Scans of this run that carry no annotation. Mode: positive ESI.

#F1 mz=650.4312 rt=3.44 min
INTENSE (above 50% of base peak): 311.077 333.056 650.427 | MODERATE (15-50%): 147.105 177.121 199.072 205.104 279.161 284.990 338.198 362.098 397.176 424.005 441.176 551.340 580.359 633.399 647.911

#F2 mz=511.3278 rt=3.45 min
INTENSE (above 50% of base peak): 89.060 133.084 | MODERATE (15-50%): 103.037 175.103 177.113 221.137 252.167 276.156 323.171 327.200 353.215 483.249 494.833 502.824 503.310 508.027 509.803 511.326

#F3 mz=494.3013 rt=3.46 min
INTENSE (above 50% of base peak): 103.041 177.121 221.140 265.124 267.190 268.154 289.142 311.168 314.082 350.070 391.203 428.260 437.238 475.210 491.263 | MODERATE (15-50%): 193.047 441.150 486.296

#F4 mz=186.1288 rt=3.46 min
INTENSE (above 50% of base peak): 186.131 | MODERATE (15-50%): 127.095 145.103 149.094 163.116 | FAINT (below 15%): 124.963 146.105 164.115

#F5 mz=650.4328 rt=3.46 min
INTENSE (above 50% of base peak): 311.079 333.059 341.194 650.434 | MODERATE (15-50%): 120.081 233.090 295.141 337.126 339.141 361.676 394.236 499.220 550.268 626.303 627.820 633.398 634.337 648.582

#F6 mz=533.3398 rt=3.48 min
INTENSE (above 50% of base peak): 133.085 515.340 | MODERATE (15-50%): 89.058 177.113 193.049 221.136 237.074 243.147 333.069 519.240 524.825 525.330 527.801 | FAINT (below 15%): 132.099 191.131 369.164 516.322 527.306

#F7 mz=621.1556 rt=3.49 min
INTENSE (above 50% of base peak): 227.925 272.090 311.943 371.987 411.188 475.994 477.987 540.003 600.327 619.363 | MODERATE (15-50%): 168.031 311.074 313.192 334.051 391.965 435.990 488.207 618.320

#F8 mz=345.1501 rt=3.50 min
INTENSE (above 50% of base peak): 345.148 | FAINT (below 15%): 169.049 175.116 183.052 195.064 217.026 218.033 219.020 226.210 229.030 237.113 251.133 253.148 257.059 273.064 327.138 329.138 343.193

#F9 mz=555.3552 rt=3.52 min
INTENSE (above 50% of base peak): 133.085 177.110 546.842 547.344 555.363 | MODERATE (15-50%): 89.056 161.115 179.120 237.080 377.716 389.147 403.158 520.127 525.327 538.816 549.320 553.294 553.820

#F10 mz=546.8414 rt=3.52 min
INTENSE (above 50% of base peak): 103.036 133.082 177.112 546.839 | MODERATE (15-50%): 87.047 89.062 157.085 199.124 268.117 283.155 342.010 359.164 448.277 508.507 528.277 529.486 538.819 545.294

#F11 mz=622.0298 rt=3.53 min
INTENSE (above 50% of base peak): 622.025 | FAINT (below 15%): 137.076 191.124 219.152 232.914 269.941 303.040 393.962 396.279 413.974 439.019 540.004 541.012 558.033 591.336 603.395 604.348 620.425

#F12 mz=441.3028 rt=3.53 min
INTENSE (above 50% of base peak): 87.034 89.060 116.080 133.083 186.125 221.150 223.062 288.083 289.123 296.153 307.211 343.208 354.227 358.180 394.052 394.100 423.199 439.105

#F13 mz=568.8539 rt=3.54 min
INTENSE (above 50% of base peak): 89.059 133.084 177.116 | MODERATE (15-50%): 155.095 178.118 201.120 221.137 247.117 265.174 283.170 339.209 567.307 568.847 | FAINT (below 15%): 89.042 111.079 134.087 243.153 565.834

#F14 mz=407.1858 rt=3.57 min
INTENSE (above 50% of base peak): 118.042 407.185 | MODERATE (15-50%): 120.039 | FAINT (below 15%): 129.090 131.070 159.091 178.021 240.152 258.164 272.171 286.158 361.710 371.214 372.212 373.207 389.175 391.164 405.223

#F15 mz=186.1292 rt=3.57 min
INTENSE (above 50% of base peak): 163.113 186.131 | MODERATE (15-50%): 127.095 145.104 156.041 168.114 169.123 | FAINT (below 15%): 89.041 121.101 129.969 130.106 145.071 146.960

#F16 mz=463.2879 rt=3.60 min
INTENSE (above 50% of base peak): 463.289 | FAINT (below 15%): 86.100 89.057 103.037 117.019 133.088 155.109 180.977 271.191 289.072 310.193 359.178 373.254 407.146 450.500 461.206 461.267 461.773

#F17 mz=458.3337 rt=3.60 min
INTENSE (above 50% of base peak): 191.132 441.301 | MODERATE (15-50%): 117.088 147.097 148.105 157.103 161.115 172.102 245.150 257.047 283.169 309.181 351.210 423.204 426.186 442.309 456.263 458.336

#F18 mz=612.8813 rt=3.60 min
INTENSE (above 50% of base peak): 133.084 177.112 | MODERATE (15-50%): 89.059 168.108 221.141 265.163 287.169 309.196 327.200 405.861 459.289 611.328 | FAINT (below 15%): 132.070 175.098 239.147 252.174 353.220 507.757

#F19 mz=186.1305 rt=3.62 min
INTENSE (above 50% of base peak): 163.116 186.129 | MODERATE (15-50%): 103.062 135.113 140.997 143.085 144.092 145.102 154.961 158.117 161.970 167.136 172.985 179.978 181.123 | FAINT (below 15%): 145.165 163.171 164.141

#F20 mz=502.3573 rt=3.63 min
INTENSE (above 50% of base peak): 485.333 | MODERATE (15-50%): 89.063 103.045 103.075 133.086 177.109 229.064 243.148 265.163 280.088 424.171 482.248 485.286 499.244 500.254 500.306 | FAINT (below 15%): 371.946 423.312

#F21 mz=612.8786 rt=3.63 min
INTENSE (above 50% of base peak): 103.040 133.087 | MODERATE (15-50%): 134.087 144.074 179.117 199.121 203.125 228.128 237.135 265.162 290.167 309.112 337.194 358.082 425.245 552.142 592.295 611.319

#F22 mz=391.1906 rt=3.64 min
INTENSE (above 50% of base peak): 118.042 391.193 | MODERATE (15-50%): 104.027 149.007 288.167 389.178 | FAINT (below 15%): 118.068 121.035 166.083 195.166 207.100 213.105 261.054 263.060 285.132 289.172 291.169 358.693

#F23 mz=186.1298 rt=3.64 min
INTENSE (above 50% of base peak): 163.114 186.127 | MODERATE (15-50%): 127.094 145.104 | FAINT (below 15%): 75.022 86.096 93.068 99.061 117.978 130.130 146.107 161.977 164.114 167.112 168.099 169.127 181.118

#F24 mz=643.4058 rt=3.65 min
INTENSE (above 50% of base peak): 643.399 | MODERATE (15-50%): 133.088 177.112 191.095 221.139 273.120 276.703 355.033 371.140 391.227 397.230 608.387 614.871 627.371 634.914 635.375 637.375 641.333

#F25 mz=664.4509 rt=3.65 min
INTENSE (above 50% of base peak): 133.088 177.115 664.453 | MODERATE (15-50%): 89.058 161.121 193.049 281.106 388.255 622.020 647.433 651.318 656.902 657.345 657.409 659.394 661.394 662.434 | FAINT (below 15%): 413.977

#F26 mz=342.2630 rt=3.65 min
INTENSE (above 50% of base peak): 342.262 | MODERATE (15-50%): 129.063 134.100 135.116 137.095 163.115 177.112 187.151 263.162 274.089 320.099 323.176 324.221 327.181 340.207 | FAINT (below 15%): 235.154 296.141 309.196

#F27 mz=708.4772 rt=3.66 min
INTENSE (above 50% of base peak): 708.480 | MODERATE (15-50%): 133.087 691.476 705.053 | FAINT (below 15%): 129.105 157.087 161.088 183.115 187.113 242.119 249.114 249.146 373.189 376.199 382.216 549.632 691.446 703.986

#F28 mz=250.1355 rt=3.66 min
INTENSE (above 50% of base peak): 250.135 | FAINT (below 15%): 191.103 194.848 205.032 206.139

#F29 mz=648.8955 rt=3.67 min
INTENSE (above 50% of base peak): 133.085 | MODERATE (15-50%): 89.056 131.068 134.084 159.100 175.094 177.140 205.123 243.151 474.079 507.814 518.270 520.910 583.336 590.977 642.389 646.423 | FAINT (below 15%): 405.207

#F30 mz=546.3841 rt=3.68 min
INTENSE (above 50% of base peak): 529.362 546.380 | MODERATE (15-50%): 161.117 369.252 | FAINT (below 15%): 177.109 263.192 265.165 275.137 293.136 297.172 308.214 329.201 371.228 407.132 508.956 509.597 526.988 544.376

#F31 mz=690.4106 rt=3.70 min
INTENSE (above 50% of base peak): 133.085 173.126 201.124 690.414 | MODERATE (15-50%): 120.083 136.071 265.160 280.184 327.166 435.912 543.263 650.226 678.923 679.905 681.394 687.298 688.285 688.432

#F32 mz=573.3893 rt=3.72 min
INTENSE (above 50% of base peak): 101.061 103.073 115.076 133.083 147.102 177.121 238.164 323.201 370.154 384.200 457.296 471.324 570.419 571.332 571.829 | MODERATE (15-50%): 277.103 302.265 380.065

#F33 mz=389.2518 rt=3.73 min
INTENSE (above 50% of base peak): 389.253 | MODERATE (15-50%): 133.084 193.043 240.157 | FAINT (below 15%): 89.054 101.061 196.084 217.124 237.077 249.063 260.148 265.129 269.177 347.182 352.275 352.669 354.276 384.285

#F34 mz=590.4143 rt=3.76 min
INTENSE (above 50% of base peak): 590.408 | MODERATE (15-50%): 117.087 133.086 177.113 235.152 243.145 250.179 355.086 383.221 492.790 517.270 556.302 568.286 573.382 587.820 588.412 588.748 | FAINT (below 15%): 103.076

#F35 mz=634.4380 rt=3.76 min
INTENSE (above 50% of base peak): 617.419 634.433 | MODERATE (15-50%): 133.084 191.125 | FAINT (below 15%): 147.101 173.115 177.106 207.054 268.000 371.131 372.168 411.182 452.291 521.171 524.821 580.337 590.262 618.426

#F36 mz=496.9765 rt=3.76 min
INTENSE (above 50% of base peak): 133.086 177.112 | MODERATE (15-50%): 89.060 102.066 124.081 131.071 144.078 155.102 168.110 199.126 221.138 265.160 482.192 495.232 | FAINT (below 15%): 179.118 197.134 210.118 243.154

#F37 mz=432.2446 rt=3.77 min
INTENSE (above 50% of base peak): 228.116 | MODERATE (15-50%): 152.026 155.104 188.102 191.127 192.130 202.115 231.140 266.159 304.186 321.209 343.221 373.210 413.194 414.238 421.774 430.262 432.242

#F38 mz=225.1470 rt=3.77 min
INTENSE (above 50% of base peak): 225.149 | MODERATE (15-50%): 119.087 | FAINT (below 15%): 113.979 141.962 159.959 161.134 163.113 166.171 179.140 189.130 208.137 209.118 211.092

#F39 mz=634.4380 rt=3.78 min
INTENSE (above 50% of base peak): 634.432 | MODERATE (15-50%): 133.082 617.406 632.720 | FAINT (below 15%): 161.116 191.135 205.142 218.150 229.158 235.157 301.194 373.966 381.254 439.176 452.254 601.373 607.188 617.464

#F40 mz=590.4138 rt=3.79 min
INTENSE (above 50% of base peak): 89.059 161.080 588.391 590.409 | MODERATE (15-50%): 101.056 131.109 169.091 219.133 228.118 269.078 317.165 351.205 365.651 373.211 573.388 588.335 588.785 588.877

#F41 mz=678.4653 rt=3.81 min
INTENSE (above 50% of base peak): 678.456 | FAINT (below 15%): 103.078 133.085 192.131 197.082 286.146 323.216 354.185 419.242 429.218 521.167 526.286 540.618 576.195 595.269 595.578 649.317 661.438

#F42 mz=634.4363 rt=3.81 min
INTENSE (above 50% of base peak): 115.071 120.084 133.080 134.098 146.097 151.039 177.112 193.145 307.215 401.167 435.153 617.404 630.710 632.208 632.434 | MODERATE (15-50%): 101.065 130.050 431.028

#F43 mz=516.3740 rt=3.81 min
INTENSE (above 50% of base peak): 133.086 499.339 | MODERATE (15-50%): 89.058 104.024 117.090 124.083 131.071 155.097 177.109 199.126 228.143 236.087 281.165 309.186 365.254 499.219 500.341 514.324

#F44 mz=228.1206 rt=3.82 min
INTENSE (above 50% of base peak): 228.118 | MODERATE (15-50%): 86.059 183.149 186.955 192.117 | FAINT (below 15%): 99.082 115.034 163.999 171.945 184.075 211.126

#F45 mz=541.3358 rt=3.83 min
INTENSE (above 50% of base peak): 133.085 | MODERATE (15-50%): 89.060 177.112 199.125 221.136 243.148 | FAINT (below 15%): 102.067 117.091 146.092 155.101 175.101 178.117 188.104 195.093 215.125 232.128 265.166 363.158

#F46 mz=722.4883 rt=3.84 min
INTENSE (above 50% of base peak): 722.486 | MODERATE (15-50%): 191.127 705.474 720.463 | FAINT (below 15%): 133.085 202.072 239.140 265.154 371.200 388.166 513.084 527.366 539.830 572.326 613.143 632.052 678.695 710.954

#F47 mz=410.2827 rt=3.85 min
INTENSE (above 50% of base peak): 410.282 | FAINT (below 15%): 89.060 101.061 133.082 203.141 216.184 224.198 235.041 244.189 280.175 300.264 309.184 317.017 349.141 377.238 393.274 395.257 399.201

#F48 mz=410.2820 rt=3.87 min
INTENSE (above 50% of base peak): 410.278 | FAINT (below 15%): 110.033 111.077 133.085 139.160 159.045 160.106 221.132 240.080 244.052 264.151 283.170 288.080 300.268 304.113 310.183 313.116 408.219

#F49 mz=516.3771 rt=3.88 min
INTENSE (above 50% of base peak): 499.344 | MODERATE (15-50%): 116.088 146.084 167.066 233.173 333.070 413.132 500.351 501.388 | FAINT (below 15%): 115.958 145.148 191.124 241.125 247.163 248.144 390.002 455.300 501.313

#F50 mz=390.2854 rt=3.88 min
INTENSE (above 50% of base peak): 354.260 | MODERATE (15-50%): 118.040 133.085 137.133 175.098 195.967 203.123 204.131 233.185 279.228 297.247 326.228 329.227 336.258 355.273 373.253 388.199 390.290

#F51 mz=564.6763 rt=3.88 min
INTENSE (above 50% of base peak): 89.060 133.085 177.114 221.135 | MODERATE (15-50%): 87.046 102.072 131.067 132.071 134.087 175.094 178.114 190.119 200.132 232.135 265.169 266.164 309.186 371.223

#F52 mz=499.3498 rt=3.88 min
INTENSE (above 50% of base peak): 89.060 101.060 102.067 118.094 121.069 155.099 205.136 217.127 221.132 229.126 230.127 243.155 261.157 281.088 305.682 358.208 451.257 499.348

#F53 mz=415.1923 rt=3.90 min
INTENSE (above 50% of base peak): 415.189 | FAINT (below 15%): 76.036 104.029 106.022 123.074 158.092 165.071 177.111 187.106 203.113 209.133 263.147 268.161 284.129 326.240 343.174 373.194 413.172

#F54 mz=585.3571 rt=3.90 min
INTENSE (above 50% of base peak): 89.060 133.084 177.110 | MODERATE (15-50%): 117.088 124.080 147.069 199.121 221.143 222.141 232.128 265.162 270.836 283.181 300.141 309.191 327.201 371.180 479.254

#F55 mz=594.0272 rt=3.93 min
INTENSE (above 50% of base peak): 133.086 177.112 | MODERATE (15-50%): 89.058 131.069 134.109 175.099 221.137 228.121 265.167 | FAINT (below 15%): 117.090 124.079 134.090 184.175 199.126 213.111 223.150 264.058 584.803

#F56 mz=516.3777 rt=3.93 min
INTENSE (above 50% of base peak): 133.084 177.131 237.075 514.336 516.375 | MODERATE (15-50%): 129.088 144.080 145.083 223.150 257.057 278.167 312.935 339.245 369.132 384.170 435.261 500.354 514.151

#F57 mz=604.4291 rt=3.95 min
INTENSE (above 50% of base peak): 604.432 | MODERATE (15-50%): 89.057 102.068 147.099 177.112 190.153 193.052 210.109 243.156 263.188 279.817 306.187 311.215 499.994 559.292 587.408 601.343 | FAINT (below 15%): 133.089

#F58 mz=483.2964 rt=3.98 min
INTENSE (above 50% of base peak): 133.085 177.112 | MODERATE (15-50%): 89.057 103.040 134.088 199.123 | FAINT (below 15%): 80.052 87.048 146.090 155.103 171.059 219.121 221.137 224.134 239.152 243.147 327.196 424.208

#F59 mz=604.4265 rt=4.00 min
INTENSE (above 50% of base peak): 604.425 | MODERATE (15-50%): 103.077 133.082 134.090 191.132 203.104 217.978 292.152 386.176 429.700 434.381 528.260 530.118 539.756 564.849 587.493 601.331 602.421

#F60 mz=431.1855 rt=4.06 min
INTENSE (above 50% of base peak): 310.159 431.190 | MODERATE (15-50%): 104.028 132.018 177.112 228.118 274.179 312.150 356.140 384.134 | FAINT (below 15%): 89.061 102.072 163.110 184.075 229.128 292.142 311.162 414.372

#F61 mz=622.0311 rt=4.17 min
INTENSE (above 50% of base peak): 622.034 | MODERATE (15-50%): 89.061 133.086 177.111 | FAINT (below 15%): 102.073 124.078 135.099 168.108 221.145 245.939 311.958 331.956 354.948 357.008 475.989 477.987 498.983 618.423

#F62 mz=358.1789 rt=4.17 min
INTENSE (above 50% of base peak): 358.175 | MODERATE (15-50%): 149.021 193.048 231.179 256.221 292.150 310.157 312.146 328.166 340.173 | FAINT (below 15%): 192.163 193.138 310.229 333.859

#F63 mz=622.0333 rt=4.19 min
INTENSE (above 50% of base peak): 622.028 | FAINT (below 15%): 87.044 89.057 133.085 141.002 165.098 175.099 177.109 221.118 221.143 286.137 307.071 349.979 370.218 413.974 477.994 552.637 587.390

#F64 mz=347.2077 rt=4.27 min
INTENSE (above 50% of base peak): 191.073 248.135 255.178 329.171 330.181 | MODERATE (15-50%): 150.134 152.054 171.080 209.121 213.126 238.138 239.137 241.154 275.123 283.175 293.134 303.188 312.165

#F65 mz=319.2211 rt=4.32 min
INTENSE (above 50% of base peak): 255.205 301.213 | MODERATE (15-50%): 93.069 121.064 167.107 185.126 191.146 199.166 203.180 245.171 254.197 259.167 264.159 273.221 278.150 280.071 283.187 308.222

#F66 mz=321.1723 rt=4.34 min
INTENSE (above 50% of base peak): 321.176 | MODERATE (15-50%): 161.098 173.137 303.161 319.228 | FAINT (below 15%): 91.053 153.096 179.098 208.849 212.232 255.210 258.184 262.061 273.218 288.049 301.223 302.131 316.130

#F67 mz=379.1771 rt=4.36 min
INTENSE (above 50% of base peak): 379.178 | FAINT (below 15%): 104.030 121.122 133.083 163.136 171.113 196.897 245.069 266.224 302.059 310.134 352.076

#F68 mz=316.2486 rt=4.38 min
INTENSE (above 50% of base peak): 316.251 | MODERATE (15-50%): 85.027 145.101 169.167 257.169 299.196 | FAINT (below 15%): 93.068 111.114 149.094 159.084 169.094 171.112 180.098 195.114 238.193 253.193 253.232 254.208

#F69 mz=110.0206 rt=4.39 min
INTENSE (above 50% of base peak): 77.997 110.021

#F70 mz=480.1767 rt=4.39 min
INTENSE (above 50% of base peak): 359.165 361.161 478.181 480.175 | MODERATE (15-50%): 106.025 133.086 360.168 418.659 478.228 | FAINT (below 15%): 117.091 160.105 191.128 205.145 267.095 427.346 441.307 445.159 463.235

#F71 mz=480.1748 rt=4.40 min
INTENSE (above 50% of base peak): 359.165 361.158 478.182 480.176 | FAINT (below 15%): 103.035 137.129 158.068 198.110 256.135 265.153 272.216 274.145 300.186 316.102 331.180 362.171 404.730 410.145

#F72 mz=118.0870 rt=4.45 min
INTENSE (above 50% of base peak): 118.083 | MODERATE (15-50%): 118.112 | FAINT (below 15%): 117.945 118.176 118.265 118.279

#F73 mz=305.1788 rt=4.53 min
INTENSE (above 50% of base peak): 305.175 | FAINT (below 15%): 149.022 157.100 164.876 171.056 195.127 221.149 228.150 231.179 243.206 259.219 260.059 267.175 269.192 286.193 292.146 303.181 303.198

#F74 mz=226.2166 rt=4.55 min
INTENSE (above 50% of base peak): 226.216 | MODERATE (15-50%): 225.193 | FAINT (below 15%): 225.138 226.099

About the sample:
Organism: Homo sapiens
MS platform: maXis
Preparation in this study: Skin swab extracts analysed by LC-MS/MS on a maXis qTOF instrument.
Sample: material: skin swab extract
Study: skin swabs
